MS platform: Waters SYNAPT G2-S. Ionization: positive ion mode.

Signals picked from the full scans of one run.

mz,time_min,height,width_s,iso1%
98.963,1.48,2.1e2,6,-
223.907,1.48,1.5e2,7,-
78.978,1.48,1.4e2,8,-
157.998,1.48,1.2e2,4,-
179.061,1.48,1.2e2,4,-
190.930,1.52,3.0e2,5,-
103.949,1.52,1.4e2,4,-
138.983,1.52,9.5e1,5,-
98.966,1.53,2.5e2,4,-
192.937,1.53,2.0e2,6,-
140.956,1.53,2.0e2,5,-
126.982,1.53,1.1e2,5,-
192.945,1.53,2.5e2,14,-
246.862,1.53,2.0e2,9,-
193.922,1.53,1.4e2,7,-
177.123,1.53,1.3e2,21,-
383.262,1.53,1.3e2,5,-
197.124,1.54,1.9e2,4,-
140.997,1.54,1.7e2,4,-
92.994,1.54,1.1e2,4,-
138.967,1.54,1.0e2,9,-
219.931,1.54,9.9e1,17,-
181.104,1.55,1.7e2,3,-
192.948,1.55,1.5e2,6,-
124.950,1.55,1.5e2,10,-
138.986,1.55,1.4e2,6,-
214.137,1.55,1.3e2,9,-
177.945,1.57,1.6e2,2,-
140.063,1.57,1.3e2,9,-
141.928,1.57,1.2e2,4,-
222.124,1.57,9.8e1,7,-
136.925,1.57,2.0e2,10,-
170.092,1.57,1.9e2,15,-
413.273,1.57,1.6e2,8,-
114.958,1.57,1.4e2,4,-
114.965,1.58,1.8e2,8,-
115.960,1.58,1.4e2,2,-
130.961,1.58,1.3e2,5,-
187.123,1.58,1.1e2,7,-
200.144,1.59,3.9e2,2,-
102.006,1.59,2.9e2,4,-
171.147,1.59,2.8e2,8,-
229.139,1.59,1.8e2,23,-
131.945,1.59,1.6e2,2,-
207.983,1.59,1.6e2,3,-
131.076,1.59,1.4e2,4,-
331.852,1.59,9.6e1,4,-
120.005,1.59,1.5e2,2,-
143.953,1.59,1.2e2,11,-
126.981,1.60,2.5e2,7,-
429.248,1.60,9.4e1,5,-
301.078,1.61,3.6e2,8,-
156.038,1.61,2.7e2,9,-
95.968,1.61,2.6e2,2,-
201.885,1.61,1.4e2,6,-
138.958,1.61,1.3e2,4,-
150.910,1.61,1.2e2,10,-
116.970,1.61,2.9e2,8,-
126.966,1.61,2.7e2,21,-
151.918,1.61,2.6e2,7,-
139.958,1.61,2.4e2,9,-
200.139,1.61,2.0e2,3,-
96.965,1.61,1.7e2,6,-
78.977,1.61,1.5e2,7,-
78.991,1.61,9.6e1,4,-
154.977,1.63,2.1e2,21,-
112.949,1.63,1.9e2,7,-
413.278,1.64,1.5e2,11,-
192.943,1.64,2.2e2,4,-
258.885,1.64,2.0e2,13,-
114.957,1.64,1.6e2,11,-
105.029,1.64,1.2e2,5,-
187.121,1.64,1.1e2,7,-
163.033,1.64,9.8e1,11,-
193.926,1.66,2.7e2,6,-
122.054,1.66,1.6e2,9,-
136.916,1.66,1.2e2,9,-
173.926,1.66,8.8e1,9,-
95.967,1.67,3.0e2,4,-
125.981,1.67,2.4e2,10,-
218.925,1.67,1.8e2,7,-
309.940,1.67,1.7e2,8,-
110.002,1.67,1.4e2,12,-
207.983,1.67,1.4e2,6,-
92.994,1.67,1.2e2,5,-
241.882,1.68,2.0e2,13,-
174.145,1.68,1.3e2,21,-
208.912,1.68,8.7e1,5,-
192.156,1.72,2.9e2,9,-
161.007,1.72,2.7e2,4,-
86.011,1.72,1.3e2,8,-
127.973,1.73,4.2e2,7,-
214.139,1.73,1.5e2,9,-
218.865,1.73,1.1e2,4,-
130.961,1.74,1.6e2,13,-
194.113,1.75,2.9e2,5,-
126.966,1.75,3.0e2,3,-
131.924,1.75,2.0e2,4,-
170.093,1.75,2.0e2,4,-
133.922,1.75,1.3e2,9,-
